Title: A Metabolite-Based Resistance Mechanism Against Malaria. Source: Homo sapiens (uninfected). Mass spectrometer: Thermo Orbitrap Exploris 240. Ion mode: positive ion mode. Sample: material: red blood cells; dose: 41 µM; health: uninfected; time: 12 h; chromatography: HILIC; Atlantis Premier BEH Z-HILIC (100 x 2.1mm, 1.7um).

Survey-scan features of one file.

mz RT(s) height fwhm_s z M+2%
886.5856 1042 1.6e5 11 - -
888.7627 1042 1.5e5 6 - -
887.1133 1042 1.4e5 11 - -
721.4308 1043 5.3e5 5 - -
799.9442 1043 3.9e5 23 - -
894.2309 1043 2.9e5 41 - -
721.5271 1043 2.8e5 6 - -
190.9791 1043 2.6e5 55 - -
793.9945 1043 2.3e5 5 - -
760.0476 1043 2.2e5 8 - -
757.7022 1043 2.0e5 10 - -
894.1726 1044 4.0e5 44 - -
888.4098 1044 2.1e5 7 - -
845.1638 1044 2.0e5 7 - -
794.9474 1044 1.8e5 6 1 -
799.7873 1044 1.6e5 7 - -
886.8793 1044 1.5e5 4 - -
194.9748 1044 1.0e5 11 - -
891.5283 1045 1.9e5 6 - -
837.4975 1045 1.3e5 8 - -
759.7510 1045 1.2e5 6 - -
756.3495 1046 2.8e5 19 - -
799.6840 1046 1.3e5 8 - -
688.5481 1047 2.6e5 5 - -
887.5282 1047 2.0e5 4 - -
857.7695 1047 1.7e5 13 - -
892.3527 1047 1.5e5 7 - -
886.4694 1047 1.4e5 8 - -
756.9513 1047 1.2e5 5 - -
793.4186 1047 1.0e5 9 - -
128.0705 1047 8.1e4 58 - -
898.9953 1047 8.0e4 9 - -
892.5285 1048 1.2e5 9 - -
842.9434 1048 1.0e5 8 - -
893.5288 1049 1.2e5 5 - -
839.2212 1049 1.0e5 6 - -
802.6302 1049 8.2e4 6 - -
845.9410 1050 1.1e5 6 - -
374.3012 1050 7.6e4 44 - -
888.9988 1050 7.2e4 9 - -
894.5255 1050 1.6e5 6 - -
90.0912 1050 9.8e4 58 - -
156.1495 1050 8.3e4 22 - -
794.2082 1050 7.2e4 7 - -
102.1276 1051 4.0e5 19 - -
795.0517 1051 8.1e4 6 - -
130.1589 1052 2.7e5 31 - -
184.1808 1052 2.2e5 26 - -
798.0022 1052 1.3e5 5 - -
72.0807 1053 2.9e5 19 - -
157.1334 1053 1.2e5 80 - -
194.1174 1054 2.8e5 21 - -
116.1069 1054 1.4e5 32 - -
144.1383 1054 9.0e4 16 - -
117.1386 1054 7.5e4 22 - -
75.0934 1055 9.2e4 20 - -
139.1229 1056 2.5e5 28 1 -
115.1229 1057 6.1e5 22 1 -
113.1072 1057 5.4e5 20 1 -
143.1543 1057 1.4e5 21 - -
182.1651 1057 1.2e5 25 - -
114.0912 1058 1.5e5 93 - -
72.0808 1060 2.7e5 16 - -
167.1542 1060 2.2e5 29 - -
194.1175 1064 2.7e5 11 - -
111.0916 1075 5.4e5 7 - -
111.0916 1082 5.0e5 5 - -
113.1072 1082 3.7e5 5 - -
194.1174 1083 2.2e5 9 - -
113.1072 1086 3.7e5 8 - -
111.0915 1087 5.4e5 8 - -
194.1174 1089 1.7e5 4 - -
111.0916 1094 5.7e5 6 - -
102.1276 1094 2.9e5 14 - -
194.1174 1110 1.6e5 9 - -
114.0660 1117 3.1e5 64 - -
194.1174 1124 1.4e5 7 - -
194.1174 1128 1.4e5 6 - -
60.0443 1132 3.1e5 26 - -
194.1174 1138 1.5e5 9 - -
194.1173 1152 1.5e5 20 - -
74.0970 1163 2.2e5 4 - -
194.1173 1163 1.5e5 5 - -
194.1173 1180 1.6e5 6 - -
60.0443 1181 5.1e5 52 - -
194.1174 1193 1.7e5 11 - -
60.0443 1197 5.5e5 13 - -
